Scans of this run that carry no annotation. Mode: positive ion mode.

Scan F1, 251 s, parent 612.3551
mass=584.313, height=6
mass=583.317, height=20
mass=486.256, height=7
mass=472.288, height=7
mass=455.261, height=9
mass=453.208, height=7
mass=395.265, height=11
mass=374.178, height=5
mass=355.159, height=6
mass=344.180, height=38
mass=342.192, height=6
mass=301.167, height=5
mass=298.217, height=9
mass=296.199, height=13
mass=287.149, height=43
mass=259.156, height=12
mass=246.116, height=14
mass=245.112, height=100
mass=230.110, height=12
mass=229.155, height=8
mass=227.100, height=6
mass=220.137, height=4
mass=215.139, height=4
mass=200.079, height=8
mass=199.147, height=15
mass=199.105, height=6
mass=197.130, height=9
mass=195.079, height=5
mass=184.102, height=5
mass=181.100, height=5
mass=174.066, height=9
mass=171.148, height=5
mass=169.141, height=5
mass=159.094, height=5
mass=131.119, height=7
mass=116.071, height=11

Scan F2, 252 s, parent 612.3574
mass=585.327, height=5
mass=584.324, height=14
mass=583.323, height=41
mass=555.327, height=6
mass=472.243, height=5
mass=456.268, height=6
mass=455.262, height=13
mass=427.273, height=5
mass=395.261, height=7
mass=345.185, height=22
mass=344.181, height=100
mass=342.179, height=12
mass=338.135, height=4
mass=326.170, height=14
mass=299.217, height=5
mass=298.212, height=27
mass=296.196, height=11
mass=287.149, height=10
mass=259.159, height=4
mass=253.190, height=6
mass=247.127, height=6
mass=246.112, height=4
mass=245.113, height=43
mass=230.117, height=6
mass=229.117, height=10
mass=228.104, height=6
mass=227.102, height=44
mass=200.147, height=14
mass=200.110, height=4
mass=199.144, height=95
mass=199.108, height=20
mass=197.128, height=8
mass=172.151, height=5
mass=171.149, height=29
mass=169.134, height=5
mass=118.084, height=5

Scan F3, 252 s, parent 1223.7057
mass=1223.705, height=100
mass=1221.677, height=11
mass=1209.912, height=2
mass=1205.658, height=4
mass=1205.087, height=2
mass=1151.102, height=3
mass=1109.862, height=3
mass=1027.625, height=2
mass=1025.557, height=3
mass=927.505, height=9
mass=926.496, height=20
mass=882.538, height=6
mass=881.532, height=11
mass=880.524, height=19
mass=800.292, height=3
mass=775.383, height=3
mass=752.472, height=5
mass=639.392, height=6
mass=586.316, height=4
mass=512.107, height=2
mass=472.235, height=4
mass=261.121, height=3
mass=244.123, height=3
mass=230.114, height=4

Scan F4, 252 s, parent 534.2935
mass=486.277, height=6
mass=472.299, height=7
mass=455.263, height=19
mass=435.680, height=4
mass=427.270, height=8
mass=384.204, height=4
mass=358.217, height=5
mass=343.183, height=5
mass=342.181, height=14
mass=338.221, height=4
mass=314.189, height=4
mass=287.157, height=4
mass=246.179, height=4
mass=246.119, height=15
mass=245.114, height=100
mass=241.157, height=14
mass=230.113, height=5
mass=229.154, height=21
mass=223.138, height=5
mass=213.162, height=19
mass=209.102, height=3
mass=208.113, height=4
mass=202.129, height=6
mass=200.139, height=3
mass=199.113, height=4
mass=197.103, height=4
mass=195.145, height=4
mass=195.109, height=10
mass=188.070, height=5
mass=181.105, height=4
mass=172.114, height=4
mass=148.064, height=5
mass=137.082, height=4
mass=120.080, height=3
mass=114.092, height=6
mass=101.075, height=7

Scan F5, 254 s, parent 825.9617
mass=823.574, height=3
mass=823.425, height=4
mass=727.420, height=4
mass=726.426, height=23
mass=725.420, height=68
mass=708.412, height=10
mass=707.403, height=14
mass=698.433, height=3
mass=644.004, height=3
mass=627.363, height=4
mass=626.346, height=7
mass=624.267, height=3
mass=583.324, height=16
mass=527.275, height=5
mass=496.311, height=5
mass=472.240, height=8
mass=454.220, height=3
mass=430.251, height=3
mass=430.225, height=3
mass=395.259, height=5
mass=345.184, height=16
mass=344.181, height=100
mass=331.158, height=10
mass=326.172, height=5
mass=296.200, height=3
mass=245.121, height=5
mass=244.126, height=8
mass=230.114, height=6
mass=229.152, height=5
mass=228.105, height=7
mass=227.098, height=6
mass=226.123, height=4
mass=215.146, height=3
mass=187.089, height=3
mass=116.078, height=3
mass=86.095, height=4

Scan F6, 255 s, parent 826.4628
mass=809.429, height=3
mass=727.416, height=9
mass=726.419, height=39
mass=725.417, height=71
mass=708.404, height=7
mass=707.409, height=27
mass=697.460, height=3
mass=697.415, height=3
mass=682.389, height=7
mass=681.393, height=4
mass=627.356, height=6
mass=626.344, height=11
mass=624.368, height=5
mass=598.357, height=3
mass=585.319, height=3
mass=584.323, height=3
mass=583.322, height=15
mass=527.282, height=4
mass=472.241, height=8
mass=455.258, height=3
mass=397.244, height=4
mass=395.266, height=12
mass=346.187, height=4
mass=345.185, height=24
mass=344.181, height=100
mass=331.163, height=3
mass=326.201, height=3
mass=298.176, height=3
mass=296.199, height=6
mass=244.128, height=12
mass=230.114, height=15
mass=229.151, height=7
mass=229.115, height=3
mass=227.103, height=13
mass=215.136, height=4
mass=116.074, height=3

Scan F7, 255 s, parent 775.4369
mass=698.378, height=9
mass=632.298, height=7
mass=625.367, height=12
mass=624.371, height=43
mass=583.325, height=17
mass=580.351, height=7
mass=526.310, height=14
mass=525.302, height=8
mass=523.321, height=7
mass=508.287, height=7
mass=497.303, height=7
mass=472.233, height=10
mass=454.231, height=11
mass=444.192, height=6
mass=443.131, height=6
mass=426.232, height=6
mass=395.266, height=14
mass=387.198, height=7
mass=386.212, height=6
mass=360.184, height=7
mass=345.182, height=21
mass=344.182, height=100
mass=343.197, height=6
mass=340.140, height=6
mass=326.157, height=6
mass=272.176, height=6
mass=247.122, height=9
mass=246.013, height=5
mass=245.118, height=13
mass=244.125, height=13
mass=230.114, height=15
mass=229.158, height=12
mass=227.101, height=18
mass=211.141, height=6
mass=203.098, height=6
mass=147.080, height=7

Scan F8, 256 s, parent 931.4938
mass=931.488, height=10
mass=892.458, height=6
mass=770.383, height=6
mass=628.352, height=22
mass=627.348, height=47
mass=607.370, height=5
mass=606.351, height=6
mass=583.325, height=6
mass=550.283, height=6
mass=549.276, height=13
mass=530.291, height=8
mass=496.207, height=6
mass=429.201, height=7
mass=402.162, height=6
mass=399.204, height=10
mass=384.232, height=15
mass=383.225, height=100
mass=360.189, height=7
mass=356.143, height=6
mass=326.210, height=6
mass=305.150, height=15
mass=287.145, height=8
mass=286.176, height=8
mass=285.120, height=6
mass=277.156, height=8
mass=245.119, height=13
mass=244.130, height=12
mass=230.113, height=7
mass=229.152, height=16
mass=227.099, height=7
mass=217.129, height=7
mass=215.138, height=13
mass=213.124, height=8
mass=205.117, height=6
mass=199.130, height=6
mass=115.085, height=9

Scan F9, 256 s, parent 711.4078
mass=593.365, height=2
mass=584.325, height=4
mass=583.320, height=16
mass=497.315, height=5
mass=496.313, height=18
mass=472.235, height=4
mass=468.318, height=2
mass=455.263, height=3
mass=455.214, height=3
mass=397.245, height=13
mass=346.188, height=2
mass=345.184, height=18
mass=344.181, height=100
mass=342.185, height=2
mass=326.170, height=5
mass=298.178, height=3
mass=247.129, height=3
mass=242.149, height=4
mass=230.119, height=2
mass=229.156, height=3
mass=229.118, height=3
mass=227.102, height=26
mass=199.108, height=4
mass=86.096, height=3

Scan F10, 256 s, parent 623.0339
mass=623.031, height=100
mass=559.020, height=5
mass=558.018, height=28
mass=541.011, height=11
mass=540.005, height=85
mass=477.989, height=32
mass=475.991, height=20
mass=457.981, height=5
mass=455.989, height=16
mass=415.973, height=11
mass=413.977, height=10
mass=393.971, height=16
mass=351.961, height=6
mass=349.967, height=4
mass=331.953, height=7
mass=290.928, height=4
mass=289.942, height=6
mass=287.946, height=4

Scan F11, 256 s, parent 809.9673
mass=807.417, height=7
mass=802.034, height=5
mass=794.446, height=3
mass=769.431, height=4
mass=699.388, height=3
mass=624.700, height=3
mass=609.359, height=4
mass=594.342, height=3
mass=459.260, height=7
mass=440.247, height=4
mass=396.185, height=3
mass=362.195, height=4
mass=361.193, height=27
mass=360.190, height=100
mass=359.999, height=3
mass=308.198, height=4
mass=263.138, height=11
mass=261.119, height=3
mass=245.112, height=15
mass=244.135, height=4
mass=230.116, height=11
mass=229.147, height=6
mass=219.132, height=3
mass=218.124, height=3
mass=215.142, height=5
mass=213.130, height=3
mass=196.146, height=3
mass=148.072, height=3
mass=147.076, height=4
mass=132.100, height=4
mass=129.113, height=3

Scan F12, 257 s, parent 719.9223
mass=607.346, height=20
mass=585.330, height=5
mass=584.328, height=13
mass=583.326, height=21
mass=513.230, height=5
mass=509.274, height=12
mass=508.276, height=35
mass=497.317, height=9
mass=496.314, height=25
mass=480.285, height=8
mass=456.270, height=7
mass=455.263, height=5
mass=428.223, height=5
mass=409.209, height=13
mass=397.250, height=16
mass=381.215, height=6
mass=345.188, height=12
mass=344.183, height=58
mass=326.169, height=5
mass=310.141, height=11
mass=298.197, height=7
mass=298.168, height=6
mass=296.202, height=6
mass=247.118, height=6
mass=246.119, height=10
mass=245.113, height=100
mass=244.130, height=7
mass=230.115, height=7
mass=229.157, height=6
mass=227.102, height=16
mass=217.138, height=8
mass=209.089, height=6
mass=199.109, height=5
mass=197.124, height=8
mass=173.130, height=5
mass=116.068, height=6

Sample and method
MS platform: maXis
Setting: bioreactor
Time: 6 h
Treatment: Cholic acid
Data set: Bile Acid Bioreactor Samples
Accession: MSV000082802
